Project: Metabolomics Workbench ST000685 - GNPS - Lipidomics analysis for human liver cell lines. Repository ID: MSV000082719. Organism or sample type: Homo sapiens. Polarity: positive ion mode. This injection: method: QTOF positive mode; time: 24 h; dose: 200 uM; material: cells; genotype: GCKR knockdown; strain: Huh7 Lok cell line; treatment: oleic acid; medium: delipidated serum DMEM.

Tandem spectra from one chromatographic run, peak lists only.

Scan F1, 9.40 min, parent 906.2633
Peak	ProductMz	norm. int. [%]
1	221.084	3
2	281.050	4
3	295.102	1
4	341.017	4
5	355.069	13
6	415.037	1
7	429.088	19
8	503.106	2
9	889.233	1
10	906.259	100

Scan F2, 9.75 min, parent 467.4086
Peak	ProductMz	norm. int. [%]
1	57.073	6
2	69.072	1
3	71.088	2
4	80.950	1
5	83.083	1
6	85.103	4
7	93.074	2
8	95.086	3
9	355.077	2
10	467.408	100

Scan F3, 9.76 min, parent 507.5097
Peak	ProductMz	norm. int. [%]
1	121.100	6
2	135.117	6
3	219.206	8
4	237.221	12
5	255.232	8
6	505.945	6
7	507.515	100

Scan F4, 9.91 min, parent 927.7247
Peak	ProductMz	norm. int. [%]
1	656.497	4
2	725.572	4
3	740.594	10
4	741.601	3
5	755.580	5
6	769.597	14
7	785.589	7
8	813.621	3
9	881.724	16
10	927.724	100

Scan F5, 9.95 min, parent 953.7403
Peak	ProductMz	norm. int. [%]
1	682.515	4
2	765.603	3
3	766.611	11
4	767.620	3
5	795.613	14
6	811.608	9
7	839.625	2
8	863.690	3
9	907.737	17
10	953.741	100

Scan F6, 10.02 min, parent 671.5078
Peak	ProductMz	norm. int. [%]
1	197.079	19
2	393.298	7
3	671.507	100

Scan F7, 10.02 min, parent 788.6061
Peak	ProductMz	norm. int. [%]
1	184.073	14
2	185.074	1
3	505.352	1
4	506.347	1
5	603.535	1
6	788.612	100

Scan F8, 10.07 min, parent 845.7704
Peak	ProductMz	norm. int. [%]
1	521.455	8
2	522.457	12
3	545.455	13
4	546.459	31
5	573.485	16
6	574.490	37
7	575.502	45
8	576.506	100
9	578.522	7
10	828.716	8

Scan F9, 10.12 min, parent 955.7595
Peak	ProductMz	norm. int. [%]
1	684.527	11
2	753.601	4
3	767.615	4
4	768.624	20
5	769.629	7
6	796.620	4
7	797.625	28
8	813.621	15
9	909.750	21
10	955.757	100

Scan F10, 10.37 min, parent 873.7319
Peak	ProductMz	norm. int. [%]
1	549.487	22
2	550.491	29
3	573.485	27
4	574.491	54
5	575.503	36
6	600.509	12
7	602.522	13
8	603.535	59
9	604.538	100
10	853.726	45

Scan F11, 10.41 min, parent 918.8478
Peak	ProductMz	norm. int. [%]
1	612.884	9
2	613.891	91
3	614.895	100
4	615.898	8
5	918.846	2

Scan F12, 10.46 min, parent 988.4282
Peak	ProductMz	norm. int. [%]
1	88.113	18
2	641.546	7
3	643.573	6
4	906.761	85
5	906.808	10
6	922.299	5
7	930.763	18
8	971.806	5
9	979.769	11
10	988.428	100
